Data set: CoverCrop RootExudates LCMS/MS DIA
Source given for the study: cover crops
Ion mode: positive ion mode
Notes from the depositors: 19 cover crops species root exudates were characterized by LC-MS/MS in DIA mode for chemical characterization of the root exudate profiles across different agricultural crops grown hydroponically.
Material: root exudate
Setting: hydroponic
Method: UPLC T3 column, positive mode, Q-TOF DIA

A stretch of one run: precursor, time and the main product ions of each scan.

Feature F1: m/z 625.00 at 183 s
m/z Relative
127.040 39
130.051 9
138.056 8
146.063 8
156.067 9
177.055 12
180.022 12
222.033 10
305.157 48
319.136 18
329.084 15
341.054 17
389.107 11
410.062 9
455.116 100
456.120 17
525.088 69
526.092 14
527.086 24
541.057 11
579.192 12
617.169 9

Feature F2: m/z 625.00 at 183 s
m/z Relative
127.039 38
130.050 9
156.067 8
180.021 12
222.032 10
305.157 58
306.161 8
319.137 20
329.084 15
341.054 19
389.106 12
410.062 9
419.153 10
451.215 8
455.116 100
456.120 18
525.088 71
526.091 15
527.085 25
541.057 12
579.191 8
617.169 11

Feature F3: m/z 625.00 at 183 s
m/z Relative
100.112 9
127.040 41
130.051 13
180.021 13
201.048 9
222.032 12
279.095 9
305.157 81
306.161 10
319.137 21
329.084 14
341.054 23
389.106 13
410.062 10
419.153 15
455.116 100
456.120 17
525.088 84
526.092 16
527.086 30
541.057 12
617.168 17

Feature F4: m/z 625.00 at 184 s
m/z Relative
100.113 10
127.040 39
130.051 15
134.046 9
180.021 15
222.032 14
279.093 8
305.157 98
306.161 12
319.137 17
329.084 14
341.054 25
389.106 12
410.062 12
419.153 21
455.116 93
456.120 16
525.088 100
526.091 20
527.086 35
541.057 15
617.169 19

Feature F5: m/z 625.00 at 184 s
m/z Relative
100.112 9
127.040 33
130.051 13
180.022 15
208.017 8
222.032 14
305.158 100
306.161 13
319.137 13
329.084 11
341.054 24
389.106 10
410.062 10
419.153 17
451.214 8
455.116 68
456.119 11
525.088 95
526.091 20
527.086 32
541.057 14
617.169 12

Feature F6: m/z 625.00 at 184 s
m/z Relative
100.113 9
127.040 28
130.052 12
180.021 16
208.017 8
222.033 15
305.158 100
306.162 14
319.138 11
329.084 8
341.055 25
343.052 8
383.065 8
389.106 8
410.061 11
419.153 10
455.117 56
456.120 10
525.088 94
526.091 20
527.086 34
541.058 14

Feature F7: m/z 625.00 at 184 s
m/z Relative
100.112 8
127.040 26
130.051 10
180.021 16
208.016 8
222.032 14
305.157 100
306.162 13
319.136 8
323.044 9
329.084 7
341.054 25
343.052 8
383.065 8
410.062 12
455.116 47
456.120 9
525.088 98
526.092 19
527.086 34
528.089 7
541.057 14

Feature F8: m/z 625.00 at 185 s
m/z Relative
100.112 7
127.040 23
130.051 11
180.021 16
208.016 8
222.032 15
250.026 8
305.157 100
306.161 13
319.137 9
323.043 8
329.084 7
341.054 26
343.052 8
383.065 8
410.061 12
455.116 46
456.120 8
525.088 99
526.091 19
527.085 35
541.057 14

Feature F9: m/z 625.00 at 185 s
m/z Relative
100.112 7
127.039 22
130.051 12
180.021 16
208.017 8
222.032 14
229.154 7
250.027 7
305.157 100
306.162 13
319.137 8
323.043 9
341.054 26
343.052 8
383.065 8
410.061 11
455.116 42
456.120 8
525.088 94
526.092 20
527.086 34
541.057 14

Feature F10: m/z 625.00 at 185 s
m/z Relative
127.040 23
130.051 14
180.022 17
208.016 8
222.032 16
229.154 8
250.027 9
305.157 100
306.161 12
319.137 9
323.044 9
341.053 26
343.052 9
383.064 9
410.061 12
455.116 43
456.120 7
525.088 99
526.091 21
527.085 35
528.087 7
541.058 15

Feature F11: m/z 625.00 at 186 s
m/z Relative
127.040 20
130.051 11
134.045 7
180.021 18
208.016 8
222.032 16
229.154 7
250.027 9
305.157 83
306.161 11
319.137 8
323.043 10
341.054 29
343.051 10
383.064 9
410.062 11
455.116 36
525.088 100
526.091 20
527.085 35
528.088 7
541.057 13

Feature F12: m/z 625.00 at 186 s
m/z Relative
127.040 16
130.052 7
134.045 7
180.021 19
182.018 6
208.016 10
222.032 18
250.027 10
295.048 7
305.157 63
306.161 8
323.043 11
341.054 30
343.051 10
383.064 10
410.061 12
455.116 25
525.088 100
526.091 20
527.085 35
528.088 7
541.057 12

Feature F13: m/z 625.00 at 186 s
m/z Relative
127.040 14
134.045 7
180.021 22
182.019 7
208.016 10
222.032 19
224.029 6
250.027 10
295.048 7
305.158 49
306.161 6
323.043 11
341.054 32
343.052 11
383.064 10
410.061 12
455.116 18
525.088 100
526.091 21
527.086 37
528.089 8
541.057 11

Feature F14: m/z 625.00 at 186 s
m/z Relative
127.040 12
134.045 7
180.021 22
182.018 6
208.016 11
222.032 19
224.029 6
250.027 11
295.048 7
305.157 45
323.043 12
341.053 34
343.051 11
383.064 11
410.062 12
455.116 15
503.106 6
525.088 100
526.091 21
527.085 36
528.088 7
541.057 11

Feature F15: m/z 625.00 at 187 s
m/z Relative
127.040 12
134.046 7
180.022 20
182.019 6
208.017 11
222.032 19
250.027 10
295.048 7
305.157 52
306.162 7
323.043 12
341.054 33
343.052 10
383.065 11
410.061 12
455.116 15
503.106 6
525.088 100
526.092 20
527.086 36
528.089 7
541.058 11

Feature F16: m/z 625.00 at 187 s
m/z Relative
120.081 6
127.040 13
134.045 6
180.021 18
208.016 10
222.032 16
250.027 9
295.048 7
305.157 71
306.161 9
319.137 8
323.043 10
341.054 30
343.051 9
383.064 10
410.061 12
455.116 20
525.088 100
526.092 20
527.086 36
528.089 7
541.057 12

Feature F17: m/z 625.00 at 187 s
m/z Relative
120.081 9
127.040 16
180.021 15
184.074 6
208.017 7
220.134 6
222.032 13
250.027 7
305.158 100
306.162 14
319.137 18
323.044 8
341.054 25
343.051 8
383.065 7
410.061 10
455.116 31
525.088 91
526.091 18
527.086 32
528.089 6
541.057 12

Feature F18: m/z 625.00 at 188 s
m/z Relative
120.081 8
127.040 13
180.022 7
184.074 5
220.134 6
222.032 6
238.144 6
261.131 6
305.158 100
306.161 13
319.137 22
341.054 12
393.248 6
410.061 5
455.116 31
456.120 6
525.088 46
526.091 10
527.085 17
541.057 6

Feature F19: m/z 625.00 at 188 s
m/z Relative
120.081 9
127.040 12
220.133 6
238.144 6
261.131 6
305.157 100
306.161 13
319.136 20
329.083 4
341.054 5
393.246 6
455.116 29
456.120 5
525.088 19
527.086 6

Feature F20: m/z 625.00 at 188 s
m/z Relative
120.081 7
127.039 9
220.133 5
238.144 5
305.157 100
306.161 14
319.137 11
393.247 7
455.116 23
456.120 4
525.088 6

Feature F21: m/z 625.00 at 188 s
m/z Relative
120.081 5
127.040 7
305.158 100
305.334 4
306.161 15
319.136 4
393.247 7
455.116 17

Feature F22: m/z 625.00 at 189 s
m/z Relative
127.039 7
305.158 100
305.334 5
306.161 17
393.247 7
455.116 17

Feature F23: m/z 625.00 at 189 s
m/z Relative
127.039 8
150.078 4
305.158 100
305.334 4
306.161 15
393.247 8
455.116 20

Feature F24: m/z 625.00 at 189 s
m/z Relative
127.039 11
150.078 10
305.158 100
306.161 14
329.084 4
393.247 10
455.116 33
456.120 6

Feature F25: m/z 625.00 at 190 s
m/z Relative
84.960 4
91.055 4
127.039 24
150.078 26
156.066 5
202.071 5
279.094 4
295.115 7
305.157 100
306.161 14
329.083 9
393.246 25
394.249 5
451.215 6
455.115 69
456.118 12

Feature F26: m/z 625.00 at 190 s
m/z Relative
84.960 5
91.054 6
120.081 5
127.039 33
150.078 28
156.067 7
201.048 5
202.072 6
219.098 5
279.094 6
295.116 7
305.157 53
306.161 8
329.083 14
379.100 6
393.114 5
393.247 46
394.250 9
395.094 6
451.214 6
455.116 100
456.120 19

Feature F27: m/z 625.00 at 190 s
m/z Relative
84.960 5
91.055 6
127.039 33
150.077 15
156.066 6
201.048 6
202.071 5
219.099 5
262.144 5
279.094 6
295.116 5
305.157 18
329.084 15
379.101 6
393.115 5
393.247 45
394.249 8
395.094 5
451.214 6
455.116 100
456.119 18
547.235 6

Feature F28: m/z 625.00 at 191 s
m/z Relative
84.960 4
91.054 5
127.040 33
150.078 7
156.066 5
201.047 4
202.071 5
219.098 4
262.145 5
279.094 5
287.056 4
305.157 6
329.084 14
379.101 6
393.115 6
393.247 32
394.251 6
395.094 5
451.215 5
455.116 100
456.119 19
547.236 6

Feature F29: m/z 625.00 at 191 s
m/z Relative
91.054 5
127.040 35
201.048 4
279.094 4
329.084 15
379.100 5
393.114 5
393.247 17
395.095 6
455.116 100
456.119 19

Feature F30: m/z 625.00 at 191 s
m/z Relative
127.039 34
329.085 15
379.100 4
393.115 5
393.247 7
395.095 5
455.116 100
456.119 18

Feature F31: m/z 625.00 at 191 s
m/z Relative
127.039 34
329.084 14
379.100 5
393.116 6
395.094 6
455.116 100
456.120 19

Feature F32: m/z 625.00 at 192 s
m/z Relative
127.039 32
329.084 14
379.101 6
393.116 5
395.094 6
455.116 100
456.119 18

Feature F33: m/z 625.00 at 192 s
m/z Relative
127.039 32
329.084 14
379.100 9
393.116 5
395.095 6
455.116 100
456.120 19

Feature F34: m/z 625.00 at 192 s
m/z Relative
127.039 35
329.084 15
379.100 10
393.116 5
395.094 6
455.116 100
456.119 18

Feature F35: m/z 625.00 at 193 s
m/z Relative
127.039 43
329.084 15
379.101 5
393.116 6
395.094 7
455.116 100
456.119 20

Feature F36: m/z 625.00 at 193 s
m/z Relative
127.039 58
329.084 19
393.116 7
395.095 8
455.115 100
456.119 14
471.088 5

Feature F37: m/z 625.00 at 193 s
m/z Relative
127.039 49
329.084 16
393.115 6
395.095 6
455.115 100
456.120 17
471.088 4

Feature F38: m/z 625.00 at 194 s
m/z Relative
127.039 37
329.084 13
393.116 5
395.095 5
455.115 100
456.120 19

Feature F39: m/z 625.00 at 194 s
m/z Relative
127.039 39
329.085 15
393.116 6
395.095 6
455.116 100
456.120 20

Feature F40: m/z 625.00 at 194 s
m/z Relative
91.054 6
127.039 32
287.056 5
329.084 15
393.115 5
395.095 5
455.116 100
456.120 18
579.190 5

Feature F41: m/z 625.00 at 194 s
m/z Relative
84.960 5
91.054 9
115.054 4
127.040 26
156.067 6
184.074 8
201.047 5
202.071 5
219.098 6
279.096 5
287.056 11
329.084 15
389.177 6
392.215 4
393.114 5
393.246 6
395.094 4
411.163 5
455.116 100
456.120 17
495.241 5
579.190 11

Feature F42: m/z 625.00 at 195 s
m/z Relative
84.960 12
91.054 16
104.107 12
112.040 9
127.040 23
151.041 11
156.067 16
184.074 22
201.047 11
202.071 16
219.097 12
279.094 13
287.055 31
329.083 17
380.214 10
389.178 16
393.246 13
455.116 100
456.120 17
495.241 12
511.143 12
579.189 19

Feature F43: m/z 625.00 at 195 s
m/z Relative
84.960 21
91.054 33
104.107 44
115.054 21
127.040 26
151.039 22
156.066 37
184.073 81
201.048 27
202.069 38
219.097 27
279.095 31
287.055 77
380.215 23
389.178 37
393.245 35
400.209 29
423.082 21
441.138 27
455.115 100
495.241 29
579.189 27

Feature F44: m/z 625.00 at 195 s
m/z Relative
84.960 18
91.055 29
104.107 58
107.050 19
151.040 19
156.067 32
184.074 100
201.048 22
202.071 34
219.098 22
279.094 22
287.056 77
363.121 23
380.215 19
389.180 32
393.246 32
400.209 39
423.083 20
441.137 30
455.115 49
495.242 28
509.222 19

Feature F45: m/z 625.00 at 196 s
m/z Relative
91.055 28
104.107 58
107.050 21
151.040 23
156.067 33
163.040 20
184.073 100
201.048 22
202.071 31
204.981 20
219.099 27
279.094 27
287.055 76
357.019 21
363.119 25
389.178 29
393.246 35
400.210 38
423.083 22
441.136 32
455.113 35
495.240 24

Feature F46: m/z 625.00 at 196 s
m/z Relative
91.054 34
104.107 53
107.049 27
151.040 28
156.067 44
163.040 30
184.073 97
201.048 27
202.071 40
204.982 28
219.097 30
279.095 30
287.056 100
357.019 31
389.178 43
393.246 48
400.210 40
423.083 39
427.122 33
441.137 47
455.112 47
495.240 33

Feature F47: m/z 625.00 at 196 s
m/z Relative
91.054 34
104.107 32
115.054 27
149.023 28
156.067 48
163.040 30
184.073 59
201.047 30
202.072 44
204.982 32
219.098 33
279.094 31
287.055 100
357.018 31
389.178 42
393.247 68
423.083 56
427.123 32
441.137 57
441.223 29
455.114 58
495.240 36

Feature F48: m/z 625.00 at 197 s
m/z Relative
91.055 29
115.054 26
156.067 40
163.040 25
184.073 31
202.072 38
204.981 30
219.098 28
222.149 25
279.095 24
287.056 85
312.107 30
357.020 31
389.177 30
393.247 100
423.083 68
438.137 33
441.136 66
441.223 27
455.113 61
495.240 31
509.221 25

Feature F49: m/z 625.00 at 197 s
m/z Relative
91.054 18
115.054 16
156.067 26
163.040 17
202.071 24
204.981 21
219.098 19
279.093 17
287.056 54
312.108 18
357.019 18
363.163 19
385.972 17
389.177 22
393.247 100
394.249 20
423.082 56
438.137 22
441.137 76
441.223 19
455.113 54
495.239 21

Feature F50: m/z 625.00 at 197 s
m/z Relative
91.055 18
149.024 14
151.039 14
156.067 23
163.040 15
202.072 22
204.981 19
219.098 15
279.094 16
287.055 43
357.019 18
363.162 21
385.972 14
389.179 21
393.247 80
394.250 18
423.082 53
441.137 100
441.223 16
442.141 18
455.111 45
495.240 20

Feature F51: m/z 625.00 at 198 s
m/z Relative
91.055 18
149.024 15
156.066 23
163.040 19
202.071 23
204.981 20
219.099 18
279.093 17
287.055 46
357.020 19
363.162 27
385.971 15
389.178 28
393.246 60
409.110 15
423.082 56
441.136 100
441.222 16
442.141 19
455.110 46
495.241 22
509.219 15

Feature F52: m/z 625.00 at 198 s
m/z Relative
91.054 26
149.024 23
151.040 25
156.068 40
163.040 31
202.072 34
204.980 25
219.098 24
279.095 23
287.055 61
357.020 28
363.162 51
385.973 22
389.177 40
393.246 44
423.082 87
440.085 23
441.137 100
455.109 64
495.149 20
495.240 34
509.220 20

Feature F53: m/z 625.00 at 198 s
m/z Relative
91.054 32
149.024 24
151.039 33
156.068 45
163.040 49
201.048 29
202.071 39
204.981 26
219.098 24
279.094 30
287.055 62
349.183 33
357.019 24
363.162 59
389.179 34
423.082 100
440.085 25
441.136 56
455.110 79
495.147 27
495.241 35
551.196 26

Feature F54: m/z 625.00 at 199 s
m/z Relative
91.055 39
149.024 32
151.040 49
156.068 54
163.040 67
202.071 51
204.981 35
219.098 32
222.149 30
279.095 32
287.055 65
325.033 32
349.183 65
357.019 37
361.093 33
363.162 70
385.971 28
389.179 29
423.082 100
441.137 28
455.109 81
495.241 39

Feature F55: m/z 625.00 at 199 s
m/z Relative
91.054 31
149.024 31
151.039 47
156.067 43
163.040 59
202.072 55
204.982 41
219.099 28
222.149 28
279.095 24
287.056 57
325.034 30
349.183 100
357.019 42
361.092 34
363.163 69
385.972 34
409.108 29
423.082 62
455.110 55
495.241 38
575.231 37

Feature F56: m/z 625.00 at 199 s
m/z Relative
91.055 20
149.023 23
151.040 27
156.067 27
163.040 29
202.071 30
204.981 34
219.098 20
222.148 19
255.085 18
287.055 36
349.183 100
357.019 36
361.091 21
363.161 48
371.076 19
385.972 27
409.109 28
423.083 20
455.111 23
495.239 23
575.230 27

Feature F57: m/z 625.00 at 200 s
m/z Relative
91.054 12
149.023 16
151.040 12
156.067 17
202.072 19
204.981 26
219.098 12
222.148 15
255.084 12
280.154 15
287.055 22
349.183 100
350.187 17
357.018 25
361.093 12
363.162 35
371.076 21
385.972 22
409.109 23
495.240 15
537.118 14
575.231 14

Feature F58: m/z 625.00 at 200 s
m/z Relative
91.054 7
108.081 8
149.023 11
156.066 9
202.071 9
204.981 16
219.098 8
222.149 12
255.083 8
279.096 8
280.155 13
287.055 15
349.183 100
350.186 16
357.019 16
363.162 22
371.076 16
385.972 14
409.109 14
445.162 8
495.241 10
537.117 9

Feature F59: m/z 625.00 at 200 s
m/z Relative
108.081 6
121.089 7
149.023 7
156.066 6
202.072 6
204.981 9
219.098 5
222.148 10
255.083 7
279.094 5
280.155 9
287.055 10
349.183 100
350.186 15
357.019 9
363.162 16
371.075 9
385.972 8
409.110 8
445.162 6
495.240 8
537.118 6

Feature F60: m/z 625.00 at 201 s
m/z Relative
121.089 8
149.024 4
222.149 8
255.084 5
280.155 5
287.055 7
349.183 100
350.186 15
363.163 11
365.157 4
495.240 5
537.117 5

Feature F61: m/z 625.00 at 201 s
m/z Relative
121.089 13
222.149 7
287.056 5
349.183 100
350.187 15
363.162 6
507.106 5

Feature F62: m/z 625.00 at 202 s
m/z Relative
121.089 14
222.149 7
287.056 5
349.183 100
350.187 15
363.162 6
507.107 5

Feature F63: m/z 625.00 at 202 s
m/z Relative
121.089 14
222.150 7
287.056 5
349.184 100
350.187 16
363.162 6
